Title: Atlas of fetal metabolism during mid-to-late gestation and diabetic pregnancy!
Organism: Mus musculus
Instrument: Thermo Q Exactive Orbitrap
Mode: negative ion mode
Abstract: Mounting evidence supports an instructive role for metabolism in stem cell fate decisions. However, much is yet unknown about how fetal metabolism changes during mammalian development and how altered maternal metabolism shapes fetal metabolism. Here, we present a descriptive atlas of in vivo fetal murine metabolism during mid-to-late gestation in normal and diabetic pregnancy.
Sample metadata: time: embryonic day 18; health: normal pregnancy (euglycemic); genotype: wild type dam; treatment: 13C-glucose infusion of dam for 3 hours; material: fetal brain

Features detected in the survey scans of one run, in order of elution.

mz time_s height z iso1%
84.0438 473 4.2e4 - -
72.0074 473 3.1e4 - -
155.0639 473 2.9e4 - -
86.0230 473 2.6e4 - -
228.0625 476 2.0e5 - -
148.0448 476 1.8e5 - -
294.0495 476 1.7e5 - -
154.0254 476 1.6e5 - -
98.9721 476 1.4e5 - -
146.0366 476 1.3e5 - -
661.2339 476 1.1e5 1 60
226.0468 476 1.1e5 - -
660.2306 476 9.9e4 - -
149.0479 476 9.8e4 - -
476.1623 476 8.8e4 - -
148.0588 476 8.1e4 - -
477.1652 476 7.3e4 - -
245.0548 476 7.2e4 - -
659.2274 476 7.1e4 - -
478.1685 476 7.1e4 - -
250.0917 476 6.9e4 - -
169.0293 476 6.7e4 - -
423.0274 476 4.6e4 - -
238.1262 476 4.0e4 - -
352.0959 476 3.7e4 - -
167.0332 476 3.6e4 - -
374.0838 476 3.0e4 - -
127.0747 476 2.9e4 - -
113.0589 476 2.9e4 - -
138.9783 476 2.7e4 - -
343.0889 479 1.4e5 - -
174.0566 479 7.3e4 - -
96.9429 479 7.3e4 - -
96.9558 479 6.3e4 - -
243.9578 479 6.3e4 - -
180.9504 479 5.6e4 - -
249.1480 479 4.0e4 - -
132.0131 479 3.8e4 - -
71.0121 482 1.3e5 - -
132.0332 482 8.2e4 - -
357.1525 482 7.9e4 - -
267.0707 482 6.8e4 - -
382.0983 482 6.7e4 - -
343.0738 482 5.6e4 - -
182.8968 482 4.5e4 - -
281.2662 482 3.4e4 - -
392.0942 482 3.2e4 - -
301.0635 482 3.1e4 - -
220.1452 482 3.1e4 - -
504.1568 482 3.1e4 - -
132.0112 485 1.1e5 - -
316.0978 485 1.0e5 - -
132.0231 485 9.0e4 - -
715.2170 485 7.5e4 - -
389.0946 485 5.9e4 - -
317.1008 485 4.7e4 - -
673.2060 485 4.6e4 - -
217.0812 485 4.2e4 - -
158.1253 485 3.8e4 - -
116.0781 485 2.9e4 - -
90.0453 485 2.5e4 - -
70.0281 485 2.2e4 - -
549.1303 485 1.9e4 - -
166.0276 488 2.0e5 - -
196.0207 488 1.6e5 - -
116.0052 488 8.4e4 - -
397.1276 488 5.8e4 - -
385.1265 488 5.4e4 - -
664.1867 488 4.3e4 - -
236.0759 488 4.2e4 - -
122.0311 488 2.7e4 - -
381.2010 488 2.4e4 - -
290.0978 488 2.2e4 - -
371.0687 491 1.7e5 - -
329.0584 491 1.3e5 - -
154.0105 491 9.2e4 - -
131.9877 491 8.1e4 - -
116.0448 491 7.8e4 - -
162.0389 491 7.1e4 - -
287.0482 491 6.6e4 - -
330.0618 491 5.1e4 - -
529.1170 491 5.0e4 - -
283.0965 491 5.0e4 - -
304.0766 491 4.0e4 - -
288.0517 491 3.9e4 - -
243.0967 491 3.7e4 - -
133.0255 491 3.7e4 - -
133.0262 491 3.6e4 - -
662.1441 494 9.8e4 - -
306.0495 494 8.4e4 - -
368.0342 494 7.6e4 - -
620.1337 494 7.5e4 - -
182.9537 494 7.3e4 - -
96.9757 494 6.3e4 - -
354.0702 494 5.5e4 - -
172.9564 494 4.5e4 - -
260.0218 494 4.4e4 - -
304.0595 494 3.9e4 - -
268.0846 494 3.8e4 - -
142.0492 494 3.5e4 - -
